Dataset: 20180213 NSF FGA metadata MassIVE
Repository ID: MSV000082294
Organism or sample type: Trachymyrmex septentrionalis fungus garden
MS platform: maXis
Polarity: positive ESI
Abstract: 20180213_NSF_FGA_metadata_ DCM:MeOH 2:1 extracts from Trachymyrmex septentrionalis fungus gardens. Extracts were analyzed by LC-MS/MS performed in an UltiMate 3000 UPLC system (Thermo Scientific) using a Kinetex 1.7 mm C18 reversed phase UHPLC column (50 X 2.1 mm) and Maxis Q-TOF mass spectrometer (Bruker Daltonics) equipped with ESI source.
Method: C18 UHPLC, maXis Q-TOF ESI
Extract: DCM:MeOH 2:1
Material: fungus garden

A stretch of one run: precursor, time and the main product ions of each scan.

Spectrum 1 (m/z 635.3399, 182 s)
mz,intensity
314.1703,100
217.1158,91
268.1667,15
296.1553,15
218.1231,14
181.0910,13
209.0880,12
419.2389,10
573.1956,10
316.1696,10
294.1727,10
231.0142,10
373.9415,9
217.0812,9

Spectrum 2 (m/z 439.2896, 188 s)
mz,intensity
229.1564,100
326.2023,94
183.1482,33
126.0528,28
327.2072,24
105.0285,20
204.1052,19
341.1006,14
231.8706,14
270.0279,13
314.9976,12
171.0538,12
223.1048,11
167.1165,11

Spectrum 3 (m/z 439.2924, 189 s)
mz,intensity
229.1542,100
326.2078,90
230.1634,16
327.2114,15
327.1829,15
183.1563,14
276.1036,14
115.0131,13
98.0455,12
183.1403,12
437.0820,11
128.1055,10
350.9875,10
98.0658,9

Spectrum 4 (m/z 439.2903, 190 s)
mz,intensity
229.1555,100
326.2085,45
230.1570,23
183.1478,19
129.0641,10
166.0542,10
327.2028,10
248.0831,9
331.9526,9
181.0989,8
154.1611,8
290.0753,8
199.1052,7
169.0722,7

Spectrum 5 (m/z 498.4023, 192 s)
mz,intensity
453.3416,100
210.1469,44
454.3438,37
435.3284,36
209.1625,28
336.2267,19
326.2786,11
436.3370,9
226.1900,6
228.1613,5
100.1165,4
327.2735,4
211.1490,4
227.1843,3

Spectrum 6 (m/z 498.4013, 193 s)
mz,intensity
453.3405,100
209.1645,50
210.1468,30
454.3430,29
326.2802,24
435.3468,24
100.0753,10
454.3786,10
101.1204,9
436.3469,9
182.1554,8
209.1317,7
211.0893,7
376.1254,7

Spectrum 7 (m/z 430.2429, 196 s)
mz,intensity
216.1219,100
159.0622,19
217.1250,11
176.0895,9
115.0381,7
430.2446,7
99.0442,5
102.0882,5
123.1156,5
160.0700,4
242.1413,3
185.0570,3
125.1270,2
128.1079,2

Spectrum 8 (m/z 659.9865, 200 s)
mz,intensity
657.3657,100
658.3808,43
602.0349,20
323.1555,20
418.4863,19
622.0252,19
319.0025,18
326.2074,16
312.9344,16
292.0968,16
243.1361,15
311.9491,15
470.1975,15
591.0265,13

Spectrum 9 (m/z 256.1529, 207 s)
mz,intensity
154.1190,100
109.0644,33
137.0954,31
136.1137,29
105.0674,18
109.1002,18
178.1199,13
135.0868,13
212.1304,12
179.0871,12
147.0306,11
160.0582,11
180.0791,11
166.9911,11

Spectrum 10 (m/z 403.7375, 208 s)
mz,intensity
133.0847,100
177.1122,65
183.0801,62
225.0893,62
167.0577,59
195.0114,58
197.0068,56
199.1217,53
402.2270,50
128.9461,49
306.1590,49
134.0778,48
178.1223,47
312.9850,45

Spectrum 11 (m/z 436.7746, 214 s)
mz,intensity
133.0853,100
177.1106,54
310.9763,22
435.2139,18
124.0764,18
413.2240,17
146.0670,16
341.0173,15
100.1101,13
107.0481,13
265.0052,13
417.1782,13
142.0897,12
373.0889,12

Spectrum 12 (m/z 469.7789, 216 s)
mz,intensity
133.0839,100
177.1125,80
147.0825,35
169.0511,30
239.1454,29
208.0551,29
292.1714,28
97.0654,27
200.1042,24
339.1678,23
159.0967,23
166.0702,23
255.1238,22
394.1908,22

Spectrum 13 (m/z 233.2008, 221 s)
mz,intensity
233.1969,100
146.0415,18
154.0724,14
129.0651,13
129.9879,13
153.0681,13
143.0690,12
165.8908,12
150.0174,11
171.1147,11
113.0577,10
157.0944,9
134.0522,7
169.1002,5

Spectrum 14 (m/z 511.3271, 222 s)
mz,intensity
133.0849,100
124.0838,28
287.1348,25
166.0941,25
203.1219,24
155.0997,22
377.0693,21
508.3293,19
269.2372,18
121.0476,18
293.0779,18
288.9772,17
364.1669,17
221.1371,16

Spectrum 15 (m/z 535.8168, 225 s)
mz,intensity
221.1341,100
133.0867,81
326.2148,78
346.1797,71
229.1533,68
305.0792,65
276.1743,63
177.1099,59
309.1976,57
251.0362,56
368.4009,56
439.1749,56
303.1164,55
515.2621,52

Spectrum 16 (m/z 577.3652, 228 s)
mz,intensity
133.0858,100
177.1117,37
144.0737,29
309.1490,20
221.1348,17
146.0985,13
117.0901,13
233.9409,13
311.1635,12
134.0902,12
308.0932,12
267.1843,12
265.1620,11
161.1165,11

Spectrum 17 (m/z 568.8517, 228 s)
mz,intensity
133.0839,100
177.1099,45
282.1114,18
297.7766,18
144.0762,17
523.2311,15
253.0307,15
336.9344,15
146.0930,14
460.1259,14
125.0367,14
333.0971,13
278.1242,12
535.1636,12

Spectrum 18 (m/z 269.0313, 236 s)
mz,intensity
155.0361,100
127.0416,20
130.0243,11
159.0304,10
156.0386,9
195.0053,8
121.0622,7
115.0367,7
233.0537,6
133.1042,6
146.0199,6
119.0773,6
138.0062,5
183.1158,5

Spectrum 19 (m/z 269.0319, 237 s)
mz,intensity
155.0362,100
127.0405,49
176.9958,19
159.0281,17
179.9985,17
233.0575,16
131.0342,14
146.0624,13
178.0024,12
105.0366,12
238.0257,11
222.1221,11
130.0635,11
179.0033,11

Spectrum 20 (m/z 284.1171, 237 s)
mz,intensity
284.1172,100
145.0506,10
155.0386,8
137.0932,7
266.1408,7
214.1192,7
128.0500,7
238.0863,7
215.1427,6
203.0649,6
265.1841,6
204.8870,6
240.1650,5
109.0598,5

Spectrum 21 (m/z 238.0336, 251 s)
mz,intensity
167.9942,100
135.0119,14
168.9942,11
169.9847,9
97.0684,9
135.0779,9
136.0189,7
133.0080,7
238.0345,6
201.0661,6
136.1069,6
181.0947,6
229.0271,6
179.0447,6

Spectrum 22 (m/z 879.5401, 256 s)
mz,intensity
473.2739,100
474.2763,33
879.5436,18
407.2580,16
197.1406,14
475.2856,14
408.2707,13
217.1299,12
644.0048,11
209.1276,10
519.2666,10
478.1649,10
259.1230,10
153.1372,10

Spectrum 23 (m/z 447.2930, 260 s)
mz,intensity
447.2926,100
182.0435,12
129.0649,11
189.1403,11
307.1357,10
369.7548,10
253.0909,10
248.2019,9
328.1223,9
217.0968,9
284.1924,9
158.1172,8
327.9242,8
353.0544,8

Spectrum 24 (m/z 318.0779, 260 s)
mz,intensity
318.0781,100
283.1033,24
153.0753,15
182.0721,14
169.0955,13
117.0661,13
167.9949,12
123.0797,12
275.1595,12
155.0826,11
197.1432,11
285.1602,11
282.1123,10
295.0450,10

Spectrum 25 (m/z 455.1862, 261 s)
mz,intensity
455.1840,100
157.0681,10
295.2037,9
194.0921,9
109.1019,8
134.9471,8
337.0520,8
153.0694,8
259.1040,8
272.1768,7
443.1278,7
207.1111,7
171.0795,7
255.0940,7

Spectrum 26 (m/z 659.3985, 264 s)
mz,intensity
133.0861,100
177.1119,94
124.0784,69
657.3649,27
166.0875,27
210.1112,25
231.0362,23
258.0638,23
131.0706,22
134.0870,22
136.0103,21
333.1573,21
144.0757,20
615.2984,20

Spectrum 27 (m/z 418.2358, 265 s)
mz,intensity
107.0490,100
213.0909,91
100.1131,66
119.0477,63
206.1525,62
416.2515,21
185.0943,19
193.1003,17
336.1980,17
152.0536,16
157.0972,15
303.0522,14
271.9750,14
144.8163,13

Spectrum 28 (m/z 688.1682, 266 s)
mz,intensity
133.0864,100
177.1109,62
166.0856,16
613.3222,15
327.2004,14
309.2076,12
515.0755,12
409.2397,12
338.1985,12
111.0714,12
130.0562,12
622.0236,11
135.0829,11
259.0463,11

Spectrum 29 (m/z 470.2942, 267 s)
mz,intensity
103.0736,100
333.1936,25
161.1158,21
172.0786,8
147.0436,8
259.1424,8
341.0080,8
97.9907,8
173.0826,8
184.1173,7
345.1537,7
186.1074,7
173.0603,7
166.0028,7

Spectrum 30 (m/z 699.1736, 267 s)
mz,intensity
133.0858,100
177.1093,33
175.0938,32
221.1375,26
622.0280,18
483.5726,17
161.1105,17
177.0783,16
367.4426,16
238.1624,15
696.4357,15
683.2884,15
131.0742,15
199.1257,14

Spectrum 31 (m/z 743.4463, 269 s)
mz,intensity
133.0847,100
177.1111,79
221.1376,35
144.0829,24
155.0986,22
484.6797,16
219.7790,15
212.1391,14
174.0754,14
201.1136,14
147.0404,13
168.1101,13
107.0519,13
419.1432,13

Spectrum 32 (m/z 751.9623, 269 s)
mz,intensity
133.0854,100
177.1134,34
221.1373,28
146.0941,17
239.1431,16
210.1198,14
307.1679,13
188.1053,12
397.7552,11
459.2967,11
144.0814,11
575.7860,11
283.1708,10
294.1808,10

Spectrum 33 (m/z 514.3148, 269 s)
mz,intensity
133.0843,100
174.0705,38
124.0814,30
177.1081,28
188.1026,27
221.1333,17
102.0703,16
144.0768,15
195.0700,15
235.1223,15
197.0906,13
210.1106,13
192.1526,12
146.0937,11

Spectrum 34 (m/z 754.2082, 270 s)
mz,intensity
133.0849,100
177.1143,59
131.0675,52
188.0986,37
254.1376,29
747.4156,29
311.1340,28
131.0907,26
124.0804,25
133.1095,22
462.1222,22
397.2402,22
632.2798,22
134.0940,21

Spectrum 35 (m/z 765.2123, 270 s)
mz,intensity
177.1129,100
221.1365,82
133.0843,52
102.0684,51
265.1678,32
622.0185,28
117.0955,28
255.1462,25
299.1440,23
179.1233,20
175.0629,19
175.0918,19
655.9618,19
215.1331,19

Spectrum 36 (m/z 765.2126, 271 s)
mz,intensity
133.0861,100
177.1160,64
477.1112,30
763.1799,25
596.1531,23
221.1290,21
259.0775,18
175.1017,17
328.1896,17
323.1539,16
461.2815,15
501.6034,15
475.1093,15
748.6258,14

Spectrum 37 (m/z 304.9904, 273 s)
mz,intensity
188.9982,100
137.0001,44
166.0000,23
211.0074,21
163.9894,21
183.9709,18
234.9903,18
150.0095,18
192.9894,17
210.9586,16
212.9535,15
211.9817,15
135.9949,15
161.0037,15

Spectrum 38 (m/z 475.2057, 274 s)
mz,intensity
225.0885,100
270.0583,68
376.1117,47
226.0924,42
358.1605,37
475.2012,31
100.1142,25
139.0492,21
271.0552,21
244.1121,18
260.1145,17
141.0709,17
136.0813,16
378.1138,15

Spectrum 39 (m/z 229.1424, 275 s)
mz,intensity
101.0613,100
111.0453,37
189.9631,24
107.0496,24
122.0351,18
191.0567,18
178.0830,18
179.0656,15
207.9680,15
105.0717,15
144.0430,14
212.1081,14
161.0951,12
225.9789,12

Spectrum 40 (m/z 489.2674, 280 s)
mz,intensity
489.2685,100
329.1567,47
108.0439,29
155.0847,27
183.1161,25
113.0655,22
271.1528,20
135.0848,19
243.0950,19
343.1319,18
368.1803,18
408.1549,18
106.0773,18
345.1430,17

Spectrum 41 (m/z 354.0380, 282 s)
mz,intensity
352.0382,100
354.0378,53
317.0722,22
318.0671,14
316.0646,9
319.0498,5
281.0982,4
149.1359,4
117.0704,4
116.0758,3
151.0087,3
131.0850,3
270.9686,3
185.0508,3

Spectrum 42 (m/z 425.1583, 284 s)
mz,intensity
425.1581,100
219.1246,17
423.1541,13
111.0776,13
247.0834,13
177.1682,13
305.1121,12
301.1039,12
185.1288,12
235.1111,12
164.0800,12
259.1378,12
220.9536,12
213.0698,11

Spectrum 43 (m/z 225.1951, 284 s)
mz,intensity
225.1931,100
143.1182,76
100.1142,22
169.0990,13
172.0813,11
167.0905,11
143.0148,9
125.0391,9
180.0937,8
178.0805,8
115.0517,7
181.0942,6
139.0045,6
195.0856,6

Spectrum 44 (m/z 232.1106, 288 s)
mz,intensity
232.1124,100
151.0281,12
115.9986,10
161.1275,9
133.0965,8
173.0841,8
141.0744,7
106.9248,7
171.0350,7
185.0969,7
173.0739,6
128.0618,6
206.1151,6
212.2009,6

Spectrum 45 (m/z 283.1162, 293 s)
mz,intensity
240.2294,100
236.1245,16
173.1346,15
255.1222,14
245.0977,14
115.0095,14
271.1310,14
241.2386,13
164.1100,13
109.1052,12
194.1099,12
237.1056,12
239.1781,11
203.1026,10

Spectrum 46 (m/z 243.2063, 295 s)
mz,intensity
198.2199,100
99.0927,32
108.0589,15
219.0343,15
156.0339,10
189.0485,9
127.0860,8
149.0137,8
167.0768,8
135.0673,8
123.1064,7
180.0753,7
158.0695,6
212.0779,6

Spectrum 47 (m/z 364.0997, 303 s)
mz,intensity
213.0905,100
185.0945,22
214.0940,13
195.0794,10
152.0160,10
167.0872,10
136.0196,8
186.0981,6
166.0786,5
165.0712,5
183.0848,5
198.0687,5
157.0609,4
170.0700,3

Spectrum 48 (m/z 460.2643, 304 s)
mz,intensity
244.1098,100
360.1652,34
245.1181,22
460.2588,17
326.1865,10
131.0847,10
246.1168,9
380.1353,8
236.1132,7
207.1145,7
361.1880,6
324.2859,6
183.1196,6
374.1694,6

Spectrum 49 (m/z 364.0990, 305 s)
mz,intensity
213.0887,100
185.0926,20
214.0939,20
167.0809,16
136.0223,15
198.0672,13
109.0674,12
158.1027,11
187.1101,11
168.0826,10
201.0893,9
137.0496,9
157.0649,9
119.0447,9

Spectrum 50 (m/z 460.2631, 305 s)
mz,intensity
244.1104,100
360.1757,25
460.2649,22
245.1120,12
326.1900,11
361.1689,9
130.0627,8
243.1045,6
171.1077,6
442.2600,5
169.1029,5
225.0952,5
378.1987,5
362.1503,5

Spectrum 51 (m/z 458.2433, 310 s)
mz,intensity
244.1114,100
376.1744,45
245.1158,30
136.0602,22
358.1590,22
129.0698,18
377.1692,17
213.0854,16
358.1247,15
360.1815,14
224.2284,12
359.1454,11
327.1650,11
326.1712,10

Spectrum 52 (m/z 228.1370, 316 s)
mz,intensity
146.0573,100
226.1555,19
184.0780,17
128.0471,16
181.0452,14
117.9088,13
147.0646,12
178.0747,12
160.1154,11
130.0556,10
212.2430,9
199.0279,9
166.0197,8
228.1392,8

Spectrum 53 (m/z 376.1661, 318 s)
mz,intensity
244.1086,100
376.1628,28
245.1154,16
121.0304,11
147.1157,10
325.2114,9
149.0437,8
105.0677,8
209.1017,7
181.0648,7
231.0789,7
347.1014,7
97.0649,7
109.0946,6

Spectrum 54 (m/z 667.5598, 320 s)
mz,intensity
622.0291,100
115.0862,15
623.0289,11
369.3073,7
351.2891,6
624.0311,5
540.0123,5
409.1830,4
667.5648,4
352.2907,3
475.9919,3
334.2985,3
477.9876,3
275.0885,3

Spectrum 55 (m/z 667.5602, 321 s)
mz,intensity
622.0313,100
623.0289,21
115.0832,19
351.2987,17
369.3091,12
667.5582,9
352.2871,8
621.9374,8
539.9655,5
133.0946,5
136.0638,5
540.0218,4
477.9892,4
97.0637,4

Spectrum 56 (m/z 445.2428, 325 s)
mz,intensity
173.0815,100
155.0684,70
217.1073,56
111.0433,23
445.2390,17
129.0525,11
137.0619,11
345.1571,11
255.1662,8
111.0642,8
156.0725,7
346.1549,7
211.1319,7
401.2237,7

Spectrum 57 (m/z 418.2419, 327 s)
mz,intensity
173.0792,100
155.0702,84
401.2186,43
255.1579,28
111.0431,26
129.0517,18
101.0598,17
211.1298,14
402.2312,14
174.0842,13
176.1027,11
270.0619,11
145.0992,9
119.0481,9

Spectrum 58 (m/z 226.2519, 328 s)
mz,intensity
226.2485,100
121.1184,24
129.0645,23
200.9863,21
168.0148,20
182.1130,20
119.9635,19
100.0236,19
194.0792,19
106.0344,15
178.0746,15
210.1511,15
211.0578,14
164.9976,12

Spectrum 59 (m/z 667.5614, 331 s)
mz,intensity
622.0305,100
351.2989,22
352.2885,16
623.0272,15
115.0839,15
667.5568,14
369.3125,13
540.0059,7
116.0700,6
272.2515,5
370.3093,5
353.2096,5
237.2167,4
363.1635,3

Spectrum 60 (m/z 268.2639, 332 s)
mz,intensity
268.2612,100
205.1001,55
226.2493,46
136.0733,29
225.1372,29
209.1306,26
127.0580,25
159.1193,23
169.1079,22
163.0437,20
95.0855,19
206.0952,19
182.1054,19
186.0593,19

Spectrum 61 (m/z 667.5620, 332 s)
mz,intensity
622.0282,100
115.0863,38
623.0282,26
369.3096,18
667.5604,15
351.2957,12
352.2805,12
237.2219,7
370.3144,7
353.2036,7
477.9914,6
116.0685,6
333.2940,6
331.9525,6

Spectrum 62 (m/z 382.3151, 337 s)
mz,intensity
281.1885,100
154.0547,70
245.1083,63
209.0934,60
321.3522,59
303.1577,59
273.0418,58
167.9912,56
218.1022,55
173.1282,52
205.1156,52
247.1937,52
223.0724,50
181.1570,49

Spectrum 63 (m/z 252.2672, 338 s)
mz,intensity
252.2697,100
99.0992,15
109.1010,15
202.0764,11
142.1563,11
141.0559,11
116.0547,10
217.0939,10
148.1154,9
135.0562,9
143.0821,8
178.0247,8
237.1638,7
146.0991,7

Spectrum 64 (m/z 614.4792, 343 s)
mz,intensity
317.2082,100
252.2716,95
298.2763,58
253.1955,50
299.2031,41
321.1816,38
339.1922,30
318.2146,24
299.2733,22
254.1975,19
315.1927,16
183.1144,16
300.2029,15
211.1483,13

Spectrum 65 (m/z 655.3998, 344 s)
mz,intensity
339.1921,100
321.1779,82
341.2119,54
339.2466,45
322.1864,34
317.2039,22
337.0990,20
252.2676,18
340.2043,15
343.1361,14
119.0531,13
342.2106,13
337.2335,13
175.1043,12

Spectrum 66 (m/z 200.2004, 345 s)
mz,intensity
200.1997,100
102.0876,14
134.0053,12
131.0873,12
168.1015,11
167.0685,10
95.0978,9
144.0923,7
184.0738,6
185.0395,6

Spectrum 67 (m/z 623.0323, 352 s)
mz,intensity
540.0109,100
623.0323,88
477.9911,50
558.0177,39
393.9703,26
475.9913,24
455.9868,20
413.9790,16
331.9535,15
415.9776,12
457.9796,11
541.0156,11
351.9602,10
269.9396,10

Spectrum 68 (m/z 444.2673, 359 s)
mz,intensity
362.1887,100
444.2649,60
363.1922,20
343.2049,11
265.1547,10
364.1973,7
364.1659,7
365.2057,7
266.1526,4
442.2594,4
131.0861,4
277.8587,3
256.1228,3
263.1028,3

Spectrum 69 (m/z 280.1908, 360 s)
mz,intensity
224.1256,100
195.0844,15
109.0994,11
225.1379,8
152.1067,8
150.0896,7
251.1539,6
108.0841,4
95.0828,4
174.8063,4
145.0960,4
196.1007,4
139.0936,3
239.2294,3

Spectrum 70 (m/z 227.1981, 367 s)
mz,intensity
145.0997,100
142.0761,26
157.1001,26
143.0838,22
105.0682,18
146.1035,10
158.1033,9
130.0773,8
145.1300,7
155.0841,7
141.0670,6
128.0607,6
115.0540,4
129.0479,4

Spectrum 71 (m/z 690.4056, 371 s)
mz,intensity
690.3992,100
577.3209,25
367.3630,21
368.3686,17
578.3212,11
131.0850,7
646.4022,6
115.0844,6
471.1336,6
478.2571,6
647.3685,5
479.2656,5
687.3871,5
103.1208,4

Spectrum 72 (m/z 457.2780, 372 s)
mz,intensity
457.2759,100
378.2094,19
117.0710,16
409.2229,14
376.1734,13
375.0401,11
336.1855,10
131.0922,10
171.1169,10
184.1256,10
357.2370,10
236.1430,10
268.1271,10
371.1718,10

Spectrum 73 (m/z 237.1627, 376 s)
mz,intensity
195.1202,100
165.0720,100
179.0855,98
166.0817,49
153.0673,37
155.0803,35
220.1251,30
167.0926,28
178.1250,27
167.9897,27
194.1065,24
137.1285,22
184.0924,22
163.1321,22

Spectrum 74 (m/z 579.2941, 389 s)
mz,intensity
301.1394,100
302.1447,23
149.0212,16
254.2488,4
303.1476,4
285.2310,4
98.1025,3
157.1039,3
155.0888,3
168.1364,3
235.1598,3
199.0788,3
150.0259,3
157.0815,3

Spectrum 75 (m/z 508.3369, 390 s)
mz,intensity
353.3058,100
354.3037,24
231.1167,20
254.2472,16
179.0928,13
130.0740,12
147.0728,12
167.9893,11
219.1154,11
243.0842,11
131.0712,10
109.1075,10
167.0734,10
255.2527,10

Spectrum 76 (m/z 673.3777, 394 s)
mz,intensity
173.0806,100
255.1629,70
155.0694,48
673.3799,46
129.0542,33
211.1340,31
217.1052,31
111.0431,23
229.1413,19
445.2424,19
348.2823,18
448.1826,17
655.3056,16
107.0908,15

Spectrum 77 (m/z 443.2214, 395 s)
mz,intensity
272.0575,100
155.0164,92
184.0403,33
210.0512,33
382.2071,24
119.0582,23
154.9971,22
259.1107,21
244.0837,20
228.0633,19
157.0142,17
100.0372,17
156.0156,16
322.1490,16

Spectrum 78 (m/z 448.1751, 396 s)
mz,intensity
448.1730,100
404.1885,50
405.1942,16
221.1260,12
195.1151,11
145.1028,11
320.1186,7
197.1315,7
113.0543,6
198.1397,6
191.1001,6
133.0993,6
389.2961,6
188.1293,6

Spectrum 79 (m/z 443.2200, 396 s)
mz,intensity
155.0165,100
272.0599,55
184.0408,33
119.0581,21
210.0569,17
227.1105,13
398.2933,11
274.0638,11
260.1155,10
155.0828,10
247.1140,10
194.1054,10
259.1049,10
100.0359,9

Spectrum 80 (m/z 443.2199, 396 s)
mz,intensity
155.0149,100
272.0585,81
382.2046,48
100.0406,21
157.0105,16
117.0688,16
383.2099,16
228.0662,15
210.0563,14
109.0623,13
211.0646,13
254.1723,13
398.2113,13
253.1898,13

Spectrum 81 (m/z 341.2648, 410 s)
mz,intensity
191.1427,100
341.2659,25
192.1436,18
298.2822,7
167.9932,6
325.2118,6
135.0762,6
133.0990,5
209.1326,5
215.0804,4
207.1113,4
263.1586,4
323.2973,4
143.0853,3

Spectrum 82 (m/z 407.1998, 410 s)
mz,intensity
105.0703,100
105.0321,35
251.1065,28
119.0835,20
191.1398,20
303.1283,16
407.2045,16
183.1224,16
225.0887,15
185.1331,13
221.0889,12
205.1222,12
213.1570,11
309.0979,11

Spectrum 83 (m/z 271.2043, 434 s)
mz,intensity
147.0790,100
229.1563,93
211.1474,90
197.1331,74
189.1641,69
129.0703,64
141.0714,58
269.1942,57
215.1436,56
131.0832,54
187.1138,52
115.0555,50
253.1917,48
189.1286,44

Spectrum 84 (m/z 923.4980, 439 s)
mz,intensity
923.5001,100
408.2487,2
902.5079,2
920.5081,1
535.2227,1
903.5265,1
674.4053,1
173.0773,1
229.1397,1
246.1445,1
156.0977,1
904.4924,1
167.0839,1
388.2828,1

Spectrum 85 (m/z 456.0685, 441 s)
mz,intensity
207.0035,100
289.0844,61
179.9916,37
272.0496,36
119.0835,35
117.0679,28
191.9977,27
291.0772,26
148.0201,26
290.0826,25
255.0935,24
454.3618,24
255.1223,23
205.1964,21

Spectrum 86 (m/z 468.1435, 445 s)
mz,intensity
468.1436,100
105.0681,75
364.0809,51
365.0795,13
260.0191,13
366.0710,12
106.0731,11
390.0895,9
166.9834,9
287.1396,8
223.1126,7
368.3368,7
287.0318,6
117.0723,6

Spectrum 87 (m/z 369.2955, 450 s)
mz,intensity
369.2965,100
119.0857,12
105.0682,11
171.1158,9
283.2513,7
312.1468,7
311.1421,7
181.1012,6
173.0965,6
334.1436,6
154.1053,6
367.2729,5
245.2273,5
219.1720,5

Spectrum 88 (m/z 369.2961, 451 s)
mz,intensity
369.2964,100
137.0558,17
119.0809,17
116.1081,14
243.1243,14
117.0655,14
169.1041,12
232.1242,11
211.1461,11
175.0694,10
240.2052,10
201.1629,9
205.1545,9
105.0709,9

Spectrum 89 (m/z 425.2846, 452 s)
mz,intensity
382.3058,100
425.2849,71
383.3154,23
251.1408,12
105.0690,8
300.2199,8
149.0220,6
252.1551,5
423.3017,5
423.3750,5
422.3812,5
213.0860,5
191.1825,5
382.2372,4

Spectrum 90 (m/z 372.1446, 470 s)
mz,intensity
316.0822,100
260.0186,61
372.1441,55
261.0240,17
149.0961,16
317.0866,14
167.9905,9
121.0982,9
121.0648,8
191.1389,7
183.1147,5
165.9815,5
262.0172,5
318.0781,5

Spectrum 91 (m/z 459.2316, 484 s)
mz,intensity
459.2325,100
250.0053,6
252.0032,6
109.1015,5
238.1371,4
265.0128,4
457.3159,4
119.0872,3
359.3303,3
165.1045,3
167.9951,3
415.3755,3
143.0820,3
97.0662,3
